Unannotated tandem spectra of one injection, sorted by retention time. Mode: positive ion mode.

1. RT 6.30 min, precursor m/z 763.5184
101.0701 999
102.0760 194
166.0660 123
286.0776 118
393.7485 118
458.6964 144
551.8220 109
603.3859 118
647.5440 120
673.2913 109

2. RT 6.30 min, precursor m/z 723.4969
495.2691 46
551.3234 84
607.3855 48
663.4587 106
664.4592 85
685.3743 57
685.4368 999
686.4405 434
687.4415 28
704.4640 31

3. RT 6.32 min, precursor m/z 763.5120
101.0693 999
136.0459 99
138.1334 117
188.9035 99
300.1309 138
403.7501 99
431.2984 120
475.4115 99
651.2387 114
759.6000 99

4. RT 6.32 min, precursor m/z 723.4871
495.2635 63
551.3227 53
607.3968 73
663.4575 138
685.3647 40
685.4366 999
686.4399 293
687.4510 50
703.4534 22

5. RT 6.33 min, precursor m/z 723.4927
495.2600 62
551.3223 39
552.3258 22
607.3910 75
608.3947 30
663.4572 188
664.4660 61
685.4358 999
686.4394 353
687.4445 70

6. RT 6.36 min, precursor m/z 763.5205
101.0692 999
132.9888 111
278.9043 105
307.9023 111
322.9789 136
472.8968 105
529.8754 117
547.0068 133
621.8401 101
644.2675 114

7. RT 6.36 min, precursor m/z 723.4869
551.3221 36
552.3361 30
607.3893 59
608.3906 28
663.4547 116
664.4604 109
685.4341 999
686.4387 284
687.4465 31

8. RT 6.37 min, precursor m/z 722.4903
495.2627 62
496.2682 30
551.3287 60
607.3834 28
608.3894 46
663.4554 176
664.4580 122
685.4373 999
686.4415 201

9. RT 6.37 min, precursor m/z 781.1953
124.0865 86
158.9558 85
283.0481 125
301.0663 77
357.0630 106
371.0979 171
372.0967 98
442.9915 86
495.2628 100
781.1839 999

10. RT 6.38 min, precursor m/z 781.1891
184.0718 76
223.0599 50
297.0749 64
355.0717 130
360.0232 63
371.0963 119
372.1016 48
373.0989 135
445.1133 66
781.1878 999

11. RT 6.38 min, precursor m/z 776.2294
281.0490 306
297.0806 357
341.0184 240
355.0678 933
359.0183 291
371.1024 999
372.1037 202
429.0879 309
445.1197 619
503.1044 268

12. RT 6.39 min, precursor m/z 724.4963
495.2705 60
551.3362 50
552.3314 28
607.3923 61
663.4497 104
664.4610 54
685.3622 48
685.4351 999
686.4385 425
687.4423 114

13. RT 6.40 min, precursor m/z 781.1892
298.0796 48
355.0685 70
356.0714 50
358.0639 40
371.1023 48
372.1009 73
373.0974 34
446.1182 58
447.1246 44
781.1902 999

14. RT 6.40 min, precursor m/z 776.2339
223.0609 502
281.0492 359
299.0604 399
355.0694 999
356.0680 207
359.0268 244
371.0991 660
372.1040 281
429.0922 313
445.1184 422

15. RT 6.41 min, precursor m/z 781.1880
285.0076 46
299.0624 52
355.0707 40
356.0684 65
361.0245 61
371.1003 151
372.1049 67
373.1077 51
447.1192 44
781.1914 999

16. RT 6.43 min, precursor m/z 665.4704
439.2065 279
495.2170 236
495.2665 821
496.2726 446
551.3290 523
552.3310 414
607.3990 898
608.4035 210
609.4055 173
663.4574 999

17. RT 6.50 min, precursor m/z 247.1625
80.9412 38
124.0860 999
148.0857 106
164.9626 45
182.9611 38
189.1120 29
206.1379 69
217.8832 34
247.1656 140

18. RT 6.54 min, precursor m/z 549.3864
209.0780 151
242.8422 136
243.9266 129
284.8093 184
300.3000 136
313.1642 140
477.6849 169
532.9420 140
547.3352 173
549.3900 999

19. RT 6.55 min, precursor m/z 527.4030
82.9451 89
190.8941 124
241.0976 75
357.1114 77
387.2436 75
471.4676 96
490.9416 96
507.4252 87
524.6031 77
527.4059 999

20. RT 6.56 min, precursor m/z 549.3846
109.0988 630
123.0393 695
211.1187 695
269.2711 956
298.3526 739
322.9647 739
325.1177 673
369.9715 673
429.1261 999
505.9772 717

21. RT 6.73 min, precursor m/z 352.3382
75.0258 149
91.0571 113
105.0713 164
127.0950 166
133.1042 155
145.1040 132
329.3226 999
330.3267 169
350.1840 105
352.3350 602

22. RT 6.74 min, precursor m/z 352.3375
77.0412 126
93.0360 117
99.0624 218
127.0920 140
145.1061 76
189.1660 100
245.2204 81
329.3183 999
330.3251 359
352.3373 636

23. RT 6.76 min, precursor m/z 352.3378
75.0238 121
87.0621 86
88.0650 70
91.0578 73
99.0593 71
111.1125 73
258.1811 61
329.3217 999
330.3251 133
352.3416 328

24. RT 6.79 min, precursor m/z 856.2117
281.0463 105
357.0625 131
359.0246 144
371.0960 103
373.0992 241
374.1033 135
430.0797 163
447.1390 101
854.2515 124
856.2155 999

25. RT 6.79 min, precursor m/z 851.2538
285.0053 256
299.0587 282
355.0716 999
356.0756 304
357.0661 302
371.1035 691
372.1028 244
429.0818 395
445.1172 292
446.1219 242

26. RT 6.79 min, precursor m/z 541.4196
82.9415 109
140.0674 185
175.2227 133
230.8745 118
253.9443 124
285.8162 109
299.3058 209
415.1160 109
538.5393 145
541.4183 999

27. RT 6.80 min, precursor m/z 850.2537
223.0588 140
281.0512 172
282.0527 148
355.0664 999
356.0680 424
359.0280 262
371.1002 571
372.1058 164
429.0819 154
445.1204 236

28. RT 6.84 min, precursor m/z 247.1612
124.0853 999
125.0881 61
165.1088 104
247.1597 102

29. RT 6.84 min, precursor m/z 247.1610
80.9475 179
83.0599 60
92.0423 93
124.0853 999
125.0909 173
129.9404 54
165.1078 56
189.1085 37
230.8837 37
240.8566 60

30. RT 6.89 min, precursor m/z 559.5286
271.1613 389
280.2680 389
290.0653 610
300.0531 428
430.3280 376
487.3711 532
499.0405 441
509.8032 389
557.4182 662
557.4566 999

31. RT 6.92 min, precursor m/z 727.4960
161.0091 109
216.9250 109
413.7865 85
441.2961 103
502.7353 77
646.5652 87
655.0233 90
685.4355 999
686.4355 758
687.4698 172

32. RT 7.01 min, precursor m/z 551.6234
80.9440 974
264.9000 624
266.8587 799
323.1479 874
325.2490 999
328.7379 924
402.9605 999
446.7773 674
485.8102 699
549.7311 774

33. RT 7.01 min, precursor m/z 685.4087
107.9630 654
109.0790 581
179.1091 890
209.0783 654
223.9639 636
339.1011 999
344.1429 672
435.8367 654
619.5144 799
624.9789 636

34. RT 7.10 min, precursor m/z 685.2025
200.9776 817
207.9478 636
216.9218 999
250.9141 560
268.9985 620
429.0753 817
488.9741 560
604.4947 545
683.4255 878
685.1944 741

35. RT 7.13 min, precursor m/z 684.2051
239.0941 364
281.0510 236
341.0224 424
355.0686 618
359.0277 296
361.0324 180
429.0900 680
430.0829 287
431.0868 404
684.2080 999

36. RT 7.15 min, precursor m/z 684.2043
147.0637 350
221.0831 439
299.0595 275
341.0182 335
355.0665 556
356.0696 296
359.0293 587
429.0885 978
430.0844 487
684.2052 999

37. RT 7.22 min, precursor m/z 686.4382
221.0840 471
267.0010 296
341.0179 320
355.0691 602
356.0602 335
359.0254 509
429.0935 548
430.0903 291
684.1987 868
686.4360 999

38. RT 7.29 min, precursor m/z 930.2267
80.9502 377
225.0405 464
281.0520 401
355.0666 315
362.0646 393
429.0914 370
431.0830 456
685.4539 315
818.7093 323
930.2244 999

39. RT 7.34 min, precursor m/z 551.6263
267.9743 79
269.0965 72
276.9674 65
298.3424 311
301.2044 59
325.1116 59
371.8021 68
420.7994 92
549.3745 101
551.6295 999

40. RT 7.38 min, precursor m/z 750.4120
158.9636 162
206.8917 176
216.9249 384
304.2358 211
504.2228 159
561.5371 211
709.3829 999
710.4013 280
711.3757 557
712.3940 166

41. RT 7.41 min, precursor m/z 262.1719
164.1016 500
189.0447 999
226.2164 999

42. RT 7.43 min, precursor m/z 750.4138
226.9476 180
474.9330 139
521.2200 199
694.3547 235
695.3596 191
709.3768 999
710.3887 476
711.3799 774
712.3918 160
712.4185 160

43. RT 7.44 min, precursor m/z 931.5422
158.9637 422
216.9340 102
226.9499 589
286.9864 999
318.9019 119
480.7843 105
528.9528 130
547.8394 105
576.0327 105
931.5291 674

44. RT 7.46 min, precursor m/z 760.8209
158.9658 288
216.9253 261
218.9177 151
226.9485 999
352.8950 379
362.9013 174
420.8760 231
498.9029 144
624.8376 134
743.0853 151

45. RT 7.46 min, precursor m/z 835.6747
146.9794 163
158.9581 244
226.9494 999
227.9521 172
301.0031 147
566.8882 244
652.6063 653
653.6118 257
778.6044 221
835.6760 515

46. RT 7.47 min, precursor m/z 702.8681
80.9478 133
158.9607 266
216.9204 111
224.9184 92
226.9490 999
294.9315 104
362.9187 104
430.9126 598
432.9038 104
453.8875 104

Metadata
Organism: Homo sapiens
Acquired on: maXis
Project: DrugMetabolism
